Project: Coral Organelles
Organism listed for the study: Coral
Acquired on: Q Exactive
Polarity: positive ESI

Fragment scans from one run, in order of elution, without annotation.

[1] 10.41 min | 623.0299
103.0097 (10), 155.0662 (9), 158.9644 (10), 188.0029 (9), 213.0435 (10), 246.9837 (12), 247.9696 (9), 248.9720 (9), 262.9448 (10), 268.9871 (9), 269.9352 (11), 287.1426 (10), 288.9277 (9), 289.0650 (8), 291.9380 (9), 295.1142 (10), 312.9465 (8), 331.9575 (18), 333.9471 (13), 349.9694 (10), 351.9554 (8), 353.0390 (9), 373.9584 (17), 393.9721 (21), 395.9552 (19), 413.9212 (11), 415.9789 (13), 455.9876 (10), 475.9898 (22), 477.9861 (36), 494.0051 (8), 540.0070 (95), 557.9736 (11), 558.0132 (35), 559.5346 (9), 623.0237 (100)

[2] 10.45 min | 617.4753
151.0648 (4), 158.9539 (6), 175.0305 (4), 185.0129 (4), 216.9288 (4), 226.9550 (4), 248.1296 (5), 257.9587 (4), 259.1008 (5), 278.7974 (4), 283.0896 (4), 300.7956 (5), 307.0311 (6), 349.2064 (5), 381.2890 (5), 477.2724 (4), 559.5121 (100), 560.5208 (46), 561.4667 (5), 561.5104 (8), 561.5646 (4), 615.4207 (6), 615.5728 (14)

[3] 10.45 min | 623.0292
123.9973 (8), 125.9895 (8), 168.0057 (7), 190.0587 (7), 204.9719 (7), 243.9496 (7), 250.1644 (10), 253.0900 (7), 280.9978 (7), 290.9213 (10), 331.0042 (9), 331.9566 (23), 351.9535 (12), 353.9448 (10), 354.9324 (8), 367.1871 (9), 373.9627 (10), 391.9734 (10), 393.9654 (17), 395.9663 (12), 413.9803 (12), 414.9599 (7), 415.9752 (18), 435.9759 (8), 441.9290 (7), 455.9901 (24), 475.9914 (10), 476.0245 (9), 477.9906 (32), 494.1517 (8), 540.0009 (86), 541.0054 (11), 558.0199 (23), 559.5210 (13), 560.5221 (20), 623.0373 (100)

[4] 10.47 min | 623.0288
145.9736 (9), 185.9450 (7), 211.0291 (8), 232.0411 (9), 281.1311 (7), 287.9388 (17), 292.9079 (12), 295.0448 (8), 331.9578 (9), 351.9612 (9), 352.9395 (8), 352.9739 (9), 357.0672 (8), 359.2209 (7), 387.1187 (8), 393.9664 (18), 395.9634 (13), 413.9617 (8), 415.9702 (11), 423.1910 (9), 455.9371 (10), 455.9791 (11), 475.9864 (17), 477.9467 (12), 477.9874 (37), 478.9468 (10), 478.9920 (10), 496.0078 (10), 539.9412 (9), 540.0038 (100), 541.0021 (20), 558.0109 (22), 559.4828 (7), 559.5345 (12), 560.5249 (10), 623.0315 (71)

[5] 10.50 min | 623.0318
186.9728 (11), 186.9974 (13), 197.0195 (11), 205.0437 (13), 246.1126 (12), 261.1105 (11), 262.1116 (11), 269.9314 (11), 289.9407 (23), 291.9359 (21), 292.9221 (11), 308.0934 (13), 310.9269 (17), 331.9502 (10), 333.9478 (11), 351.9549 (23), 353.9252 (12), 353.9564 (18), 354.9328 (19), 373.9568 (12), 390.0126 (10), 393.9662 (29), 413.9789 (14), 415.9725 (28), 416.9562 (14), 455.9785 (28), 475.9900 (64), 477.9911 (66), 478.9633 (11), 495.9911 (12), 540.0054 (100), 540.9910 (23), 558.0098 (36), 559.0119 (21), 559.5172 (11), 623.0269 (100)

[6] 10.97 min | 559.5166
109.0640 (8), 118.9697 (8), 132.9940 (6), 148.9405 (6), 158.9626 (14), 172.0082 (7), 172.0342 (7), 175.9978 (6), 181.0829 (6), 189.0140 (6), 216.9308 (7), 217.0133 (6), 218.9617 (6), 225.0220 (5), 225.0480 (7), 227.9928 (6), 281.1450 (6), 330.8673 (5), 333.1369 (6), 355.2060 (6), 419.1766 (6), 543.6815 (6), 559.5212 (100)

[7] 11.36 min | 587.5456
120.9868 (6), 133.0260 (6), 154.9993 (7), 162.9970 (6), 208.9433 (6), 209.0055 (7), 213.0167 (7), 216.9199 (13), 226.9490 (8), 229.0417 (6), 245.0717 (8), 252.9697 (6), 256.9145 (7), 271.0263 (7), 281.0872 (6), 301.0844 (6), 315.1939 (8), 337.9702 (6), 350.9879 (6), 355.0767 (7), 382.9671 (7), 383.1105 (7), 385.2774 (7), 396.9962 (6), 455.1543 (7), 519.2510 (6), 585.3428 (8), 587.5420 (100)

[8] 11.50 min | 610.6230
104.9943 (3), 140.9760 (3), 147.0003 (3), 162.0544 (3), 184.9774 (5), 186.0063 (4), 191.0366 (4), 195.0735 (3), 205.0468 (7), 221.1113 (3), 233.0728 (4), 239.2336 (3), 269.9883 (4), 281.1160 (3), 281.2933 (8), 282.2790 (100), 283.1655 (3), 283.2798 (11), 299.3029 (28), 300.3123 (9), 309.3247 (25), 310.2627 (7), 310.3087 (97), 311.3092 (18), 312.3214 (4), 327.3346 (28), 328.3137 (5), 328.3388 (12), 328.3775 (3), 340.2841 (3), 391.2353 (3), 443.2622 (3), 547.5666 (3), 565.4627 (3), 565.5730 (10), 566.5705 (4)

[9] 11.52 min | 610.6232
97.1049 (4), 120.0075 (4), 152.0446 (3), 175.0320 (6), 180.9663 (3), 198.0815 (4), 222.9756 (4), 225.0734 (3), 281.2969 (23), 282.2811 (89), 283.2847 (13), 299.3059 (43), 309.3235 (29), 310.3082 (100), 311.2805 (4), 311.3132 (29), 312.2946 (4), 327.3401 (30), 328.3377 (15), 338.9753 (4), 339.1373 (3), 352.1826 (3), 369.1815 (4), 381.1361 (3), 420.8564 (4), 460.3827 (3), 472.9650 (4), 547.3429 (3), 565.5578 (8), 566.5578 (5), 566.5983 (7), 567.5629 (4)

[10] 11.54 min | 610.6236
173.0546 (3), 194.0821 (4), 195.0981 (4), 219.0509 (3), 222.0027 (4), 226.1060 (4), 249.1192 (3), 264.9878 (5), 268.9613 (3), 269.0243 (3), 280.8938 (3), 281.2945 (29), 282.2391 (6), 282.2787 (80), 283.2810 (20), 284.2821 (4), 285.0099 (4), 299.3012 (30), 300.3141 (6), 309.1099 (4), 309.2910 (6), 309.3234 (23), 310.3092 (100), 311.3156 (25), 327.3320 (41), 328.3495 (5), 337.1167 (4), 339.1514 (5), 391.1393 (3), 405.2674 (4), 431.1680 (3), 487.1105 (4), 495.0360 (4), 507.0190 (4), 565.5663 (6), 566.5789 (13)

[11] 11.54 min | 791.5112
123.1049 (7), 158.9642 (31), 161.0266 (7), 175.0384 (9), 176.0527 (6), 178.1066 (5), 216.9076 (5), 226.9152 (6), 226.9533 (32), 257.9485 (6), 299.1241 (8), 314.9799 (7), 317.2097 (5), 364.9606 (6), 383.1660 (5), 386.1200 (6), 398.8142 (5), 453.2178 (7), 477.0598 (6), 498.8989 (6), 503.0358 (8), 554.2326 (6), 587.4208 (5), 587.5479 (100), 588.5533 (35), 589.5557 (7), 725.3660 (5), 788.9112 (6)

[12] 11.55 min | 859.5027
130.9882 (6), 134.9945 (6), 190.9985 (6), 200.9570 (10), 226.9188 (5), 226.9513 (30), 294.9376 (6), 302.1282 (6), 349.2224 (6), 350.9996 (6), 352.9059 (5), 374.0240 (6), 392.9685 (5), 409.0747 (6), 435.2698 (6), 451.0836 (5), 486.9709 (5), 587.4847 (16), 587.5496 (100), 588.5555 (43), 589.5221 (8), 589.5549 (18), 617.1925 (5), 637.4001 (9), 793.1761 (7), 794.9879 (6), 857.2045 (6)

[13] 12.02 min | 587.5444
117.9891 (5), 158.9619 (6), 175.0383 (10), 213.0130 (5), 216.9193 (5), 223.0954 (4), 229.0843 (4), 237.1028 (4), 252.9837 (4), 256.9084 (4), 266.9275 (6), 271.0770 (4), 284.9854 (4), 295.1091 (6), 315.1968 (11), 463.1850 (4), 475.3478 (4), 558.0255 (4), 585.5396 (6), 587.5471 (100)

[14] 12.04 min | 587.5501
155.0372 (7), 158.9693 (7), 178.0941 (5), 187.9950 (5), 189.0047 (5), 204.9586 (6), 216.9162 (8), 226.9445 (5), 231.1137 (6), 237.1107 (6), 246.9855 (5), 247.0278 (6), 271.0695 (7), 283.9778 (5), 284.8250 (5), 293.9814 (7), 315.1925 (5), 321.1052 (6), 327.0163 (5), 331.1600 (5), 349.1324 (9), 359.2035 (5), 420.2377 (5), 445.0932 (6), 448.0386 (6), 519.2492 (8), 521.2304 (5), 587.5499 (100)

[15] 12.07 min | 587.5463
140.0645 (7), 176.0698 (6), 181.0903 (8), 184.8946 (6), 186.0601 (5), 189.0120 (6), 196.0059 (6), 199.1486 (6), 200.8603 (5), 219.0308 (5), 219.0612 (6), 221.1168 (6), 226.9548 (13), 228.9081 (5), 244.9373 (5), 249.1114 (5), 253.1031 (5), 259.0949 (6), 267.0128 (5), 267.1321 (8), 271.0639 (5), 273.1510 (5), 284.8077 (5), 285.0842 (5), 313.9865 (6), 321.1376 (7), 324.8755 (5), 336.0242 (6), 359.1700 (6), 361.0530 (5), 395.2154 (6), 402.8928 (5), 519.0621 (5), 587.5444 (100)

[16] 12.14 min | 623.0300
125.9945 (6), 185.9449 (5), 218.9241 (6), 245.9373 (14), 248.9843 (8), 269.9374 (7), 287.9439 (11), 289.9529 (6), 290.0145 (7), 290.9361 (9), 291.9336 (6), 292.9425 (9), 311.9373 (9), 329.9641 (6), 331.9642 (10), 333.9533 (7), 349.9637 (8), 351.9604 (13), 373.9691 (8), 391.9732 (6), 393.9701 (39), 396.9662 (6), 411.9802 (9), 413.9750 (12), 414.9606 (7), 415.9747 (22), 455.9891 (35), 457.9813 (13), 475.9932 (26), 477.9893 (41), 478.9900 (15), 540.0061 (97), 541.0153 (16), 558.0193 (31), 559.0106 (6), 623.0287 (100)

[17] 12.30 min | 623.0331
125.9898 (3), 204.9708 (5), 206.9719 (3), 245.9390 (4), 247.9314 (4), 274.9270 (4), 289.9433 (8), 309.9599 (5), 311.0002 (3), 311.9470 (4), 329.9613 (4), 331.9555 (12), 332.9633 (4), 333.9473 (4), 351.9655 (7), 352.9548 (4), 354.9402 (3), 391.9708 (4), 393.9709 (20), 394.9707 (4), 395.9623 (6), 413.9766 (12), 414.9764 (4), 415.9764 (11), 455.9875 (14), 457.9872 (6), 475.9940 (23), 477.0023 (3), 477.9907 (39), 478.9854 (8), 496.0074 (4), 540.0098 (100), 541.0106 (10), 558.0211 (29), 559.0221 (4), 623.0396 (68)

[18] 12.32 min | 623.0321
125.9918 (4), 204.9738 (4), 247.9314 (4), 267.9406 (4), 269.9333 (5), 287.9464 (7), 289.9414 (8), 290.0060 (4), 290.9257 (5), 291.9375 (4), 292.9193 (4), 329.9578 (4), 331.9536 (14), 333.9490 (5), 349.9679 (4), 351.9577 (10), 353.9504 (5), 354.9356 (4), 371.9636 (4), 373.9649 (5), 393.9702 (25), 394.9854 (4), 395.9698 (6), 413.9774 (13), 415.9730 (19), 455.9846 (17), 457.9810 (7), 475.9923 (20), 477.9895 (42), 478.9839 (4), 539.9128 (4), 540.0062 (100), 541.0129 (13), 558.0162 (30), 559.0220 (4), 623.0312 (76)

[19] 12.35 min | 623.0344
125.9935 (3), 204.9763 (5), 245.9369 (4), 247.9353 (3), 269.9384 (3), 287.9493 (8), 289.9450 (5), 290.9262 (5), 291.9406 (6), 309.9558 (3), 310.9979 (3), 311.9470 (5), 329.9583 (6), 331.9549 (10), 333.9492 (4), 349.9631 (3), 351.9581 (5), 353.9551 (6), 373.9562 (4), 393.9720 (21), 395.9675 (4), 413.9846 (9), 415.9722 (16), 455.9886 (21), 457.9775 (6), 475.9981 (22), 477.9887 (43), 478.9944 (5), 540.0068 (100), 541.0060 (13), 558.0179 (29), 559.0331 (3), 623.0345 (85)

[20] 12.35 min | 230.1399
102.9532 (2), 104.0528 (3), 107.0617 (29), 108.0674 (4), 113.9682 (3), 117.9552 (2), 118.9703 (3), 119.9749 (2), 120.9664 (4), 124.0871 (32), 125.0908 (4), 134.9633 (3), 138.8878 (3), 145.9502 (2), 148.0884 (18), 148.9629 (4), 149.0808 (23), 150.9587 (6), 152.9556 (3), 172.0896 (10), 175.8873 (2), 187.0933 (2), 189.0864 (5), 189.1167 (6), 230.1418 (100)

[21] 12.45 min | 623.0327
245.9374 (3), 247.9299 (4), 248.9786 (3), 269.9354 (5), 287.9461 (4), 289.9425 (6), 290.9269 (4), 291.9403 (4), 309.9525 (4), 311.9472 (3), 329.9580 (5), 331.9535 (14), 333.9484 (5), 349.9643 (4), 351.9582 (11), 352.9432 (3), 353.9530 (6), 373.9634 (5), 391.9750 (5), 393.9694 (26), 395.9680 (5), 411.9780 (3), 413.9768 (15), 415.9714 (14), 455.9856 (21), 457.9859 (8), 475.9943 (25), 477.9897 (39), 478.9897 (3), 540.0073 (100), 541.0106 (14), 558.0165 (34), 559.0186 (5), 623.0317 (81)

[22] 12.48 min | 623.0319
204.9750 (4), 269.9399 (4), 287.9523 (4), 289.9441 (6), 290.9288 (5), 329.9638 (3), 331.9569 (12), 333.9547 (5), 351.9608 (6), 353.9588 (6), 373.9656 (3), 391.9824 (3), 393.9712 (22), 395.9695 (5), 413.9790 (15), 415.9740 (13), 455.9891 (20), 457.9896 (5), 475.9958 (25), 477.9908 (34), 478.9970 (4), 540.0075 (100), 541.0106 (12), 558.0197 (35), 559.0253 (4), 623.0338 (84)

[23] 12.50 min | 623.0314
269.9381 (5), 274.9325 (4), 287.9483 (5), 289.9416 (7), 290.9290 (5), 291.9381 (4), 309.9510 (4), 311.9485 (4), 329.9571 (4), 331.9525 (14), 333.9473 (5), 349.9635 (4), 351.9596 (10), 353.9557 (4), 373.9643 (5), 393.9700 (27), 395.9659 (4), 413.9761 (17), 415.9721 (16), 455.9865 (24), 457.9841 (8), 475.9940 (25), 477.9893 (42), 478.9913 (4), 540.0071 (100), 541.0107 (13), 558.0192 (36), 559.0174 (5), 623.0328 (94)

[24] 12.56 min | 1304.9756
622.0355 (8), 683.9478 (13), 685.9457 (6), 701.8920 (3), 701.9619 (100), 702.9688 (15), 703.9575 (46), 704.9545 (7), 711.9573 (4), 712.9746 (3), 713.9570 (4), 724.9776 (5), 1304.9792 (21)

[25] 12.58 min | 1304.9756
622.0322 (3), 623.0285 (2), 683.9529 (17), 685.9577 (6), 701.8865 (4), 701.9619 (100), 702.9711 (12), 703.9621 (41), 704.9666 (5), 711.9573 (7), 713.9584 (4), 724.9712 (3), 725.0078 (2), 1304.9916 (13)

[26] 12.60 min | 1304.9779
683.9501 (14), 685.9423 (5), 701.9623 (100), 702.9589 (14), 703.9597 (44), 704.9723 (6), 705.9805 (2), 711.9529 (8), 713.9595 (3), 724.9788 (3), 1304.9912 (15)

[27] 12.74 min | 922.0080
160.9686 (3), 230.8853 (3), 248.9017 (3), 259.9003 (2), 266.8673 (2), 266.9060 (2), 276.9070 (2), 278.8940 (2), 282.8855 (9), 284.9203 (2), 286.8709 (2), 287.8696 (2), 294.9097 (3), 295.8537 (2), 301.1313 (4), 305.8974 (2), 306.0422 (3), 316.8727 (2), 320.9095 (2), 446.0545 (2), 565.9684 (3), 602.0340 (3), 621.9503 (3), 622.0145 (8), 677.9840 (3), 705.9084 (2), 706.0006 (3), 739.9732 (5), 741.9604 (2), 789.9969 (2), 798.1229 (3), 837.9742 (3), 866.8892 (2), 914.3188 (3), 918.0772 (2), 922.0101 (100)

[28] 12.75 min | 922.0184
210.9638 (3), 245.8564 (2), 258.9167 (2), 266.9121 (3), 277.9029 (4), 282.8790 (11), 283.1484 (2), 284.9221 (2), 295.9176 (3), 296.8994 (3), 301.1360 (6), 302.1387 (2), 305.9031 (3), 323.9098 (3), 332.0296 (2), 404.9735 (2), 408.7766 (3), 417.1919 (2), 486.7350 (2), 502.0600 (3), 540.0018 (4), 560.7877 (3), 622.0309 (7), 623.0183 (4), 649.2174 (3), 677.9817 (2), 709.9299 (2), 762.6490 (4), 790.0067 (5), 807.5823 (2), 881.8218 (3), 898.5647 (4), 904.4998 (2), 915.2266 (4), 916.9012 (2), 922.0114 (100)

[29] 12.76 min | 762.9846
266.9009 (7), 284.9192 (6), 322.9321 (7), 413.9555 (6), 455.9818 (10), 477.9856 (8), 518.0073 (8), 540.0019 (14), 553.6691 (5), 562.0150 (7), 564.0278 (10), 598.0176 (8), 598.3180 (5), 602.0214 (51), 603.0251 (8), 622.0200 (12), 629.9657 (10), 647.9460 (15), 648.9543 (9), 655.9773 (6), 666.9675 (7), 675.9508 (12), 677.9659 (100), 678.9740 (26), 679.9598 (7), 693.9721 (10), 695.9659 (50), 696.9719 (9), 701.9539 (7), 705.9820 (10), 711.9814 (7), 720.9768 (6), 721.9461 (52), 722.9616 (7), 739.9696 (33), 740.9612 (9)

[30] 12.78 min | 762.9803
180.9643 (8), 351.9704 (8), 476.0007 (9), 478.0072 (9), 502.0061 (11), 520.0001 (9), 540.0070 (44), 544.0148 (10), 554.6634 (9), 564.0161 (8), 572.9120 (8), 598.0143 (12), 599.0377 (8), 602.0245 (60), 603.0342 (13), 604.0082 (8), 622.0275 (15), 629.9397 (13), 631.9485 (13), 647.9640 (14), 666.9673 (8), 671.7327 (8), 675.9681 (16), 677.9659 (100), 678.9625 (17), 695.9055 (8), 695.9813 (54), 696.9764 (22), 706.0145 (11), 721.8276 (9), 721.9586 (55), 722.9352 (12), 723.9648 (8), 737.9660 (11), 739.9589 (57), 740.9713 (12)

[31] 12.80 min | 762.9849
149.0293 (8), 393.9731 (13), 437.9932 (7), 477.9915 (17), 502.0074 (8), 518.0006 (7), 519.9941 (7), 540.0042 (36), 582.0193 (8), 598.0104 (23), 599.0153 (6), 602.0194 (58), 603.0242 (8), 622.0254 (20), 631.9385 (7), 647.9586 (14), 649.9516 (7), 655.9348 (6), 666.9628 (11), 675.9731 (13), 677.9681 (100), 678.9379 (9), 678.9835 (14), 691.9432 (9), 693.9695 (9), 695.9767 (43), 696.9413 (8), 696.9768 (12), 705.9988 (11), 709.9467 (7), 711.9725 (6), 719.9685 (6), 721.9551 (51), 722.9744 (8), 739.9702 (60), 743.8252 (6)

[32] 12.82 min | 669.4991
226.8938 (2), 282.8898 (2), 351.9610 (2), 415.9753 (2), 455.9818 (2), 475.9918 (5), 477.9982 (6), 540.0158 (10), 541.0021 (4), 558.0277 (3), 572.2150 (2), 581.9971 (2), 602.0215 (6), 622.0324 (100), 623.0359 (16), 624.0319 (3)

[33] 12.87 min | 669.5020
125.9910 (2), 246.7869 (2), 248.9748 (2), 266.9051 (4), 352.9396 (2), 359.0250 (3), 376.7910 (2), 393.9688 (4), 415.9656 (2), 455.9918 (4), 475.9905 (3), 477.9822 (8), 519.9965 (3), 540.0072 (19), 541.0069 (4), 582.0139 (3), 602.0217 (9), 603.0257 (2), 621.8510 (4), 622.0294 (100), 622.1520 (3), 623.0303 (21), 624.0396 (5)

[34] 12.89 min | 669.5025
149.0055 (2), 539.2393 (2), 540.0015 (5), 602.0319 (12), 603.0226 (4), 622.0320 (100), 623.0367 (16), 624.0164 (3), 648.9853 (4)

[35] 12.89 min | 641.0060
167.9501 (9), 215.1607 (10), 284.9278 (9), 320.8417 (9), 348.7422 (9), 426.0218 (9), 434.6610 (9), 542.5999 (12), 602.0134 (100), 603.0583 (15), 622.0148 (22), 622.2280 (10)

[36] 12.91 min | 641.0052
176.9591 (10), 331.8168 (10), 342.8865 (10), 351.9568 (8), 466.7228 (10), 517.9103 (10), 540.0081 (9), 540.4236 (8), 562.0049 (10), 602.0269 (100), 603.0276 (27), 621.9703 (10), 622.0374 (17)

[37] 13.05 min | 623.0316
125.9914 (4), 269.9375 (5), 287.9466 (5), 289.9423 (8), 290.9280 (4), 291.9407 (4), 311.9443 (4), 329.9578 (4), 331.9522 (15), 333.9466 (5), 349.9622 (4), 351.9589 (10), 353.9536 (6), 373.9626 (6), 393.9690 (22), 395.9655 (5), 411.9809 (5), 413.9753 (17), 415.9707 (15), 416.9627 (3), 455.9865 (23), 457.9807 (7), 475.9925 (23), 477.9875 (40), 478.9902 (4), 540.0054 (100), 541.0076 (11), 558.0148 (35), 559.0181 (4), 623.0322 (93)

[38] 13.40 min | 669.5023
145.0215 (3), 176.0201 (3), 227.9610 (3), 277.7568 (3), 313.1413 (3), 395.9698 (4), 417.2043 (3), 469.4366 (3), 477.9886 (4), 520.0071 (3), 540.0204 (5), 541.0009 (4), 542.1432 (3), 554.2272 (3), 561.7988 (3), 576.6785 (3), 582.0237 (3), 602.0207 (14), 622.0305 (100), 623.0304 (27), 624.0430 (8), 639.0026 (6), 641.0034 (6)

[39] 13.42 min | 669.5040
247.9244 (4), 310.9397 (3), 395.9547 (3), 439.8485 (3), 519.9915 (5), 539.9978 (7), 554.9799 (3), 602.0197 (17), 610.8167 (3), 621.8881 (4), 621.9525 (5), 622.0369 (100), 623.0213 (20), 624.0408 (6), 648.9847 (7), 649.5059 (6)

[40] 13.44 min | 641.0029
298.9894 (6), 312.9491 (5), 352.9299 (4), 518.0066 (6), 562.0117 (7), 566.2022 (6), 601.8953 (9), 601.9506 (7), 602.0186 (100), 602.9684 (5), 603.0262 (12)
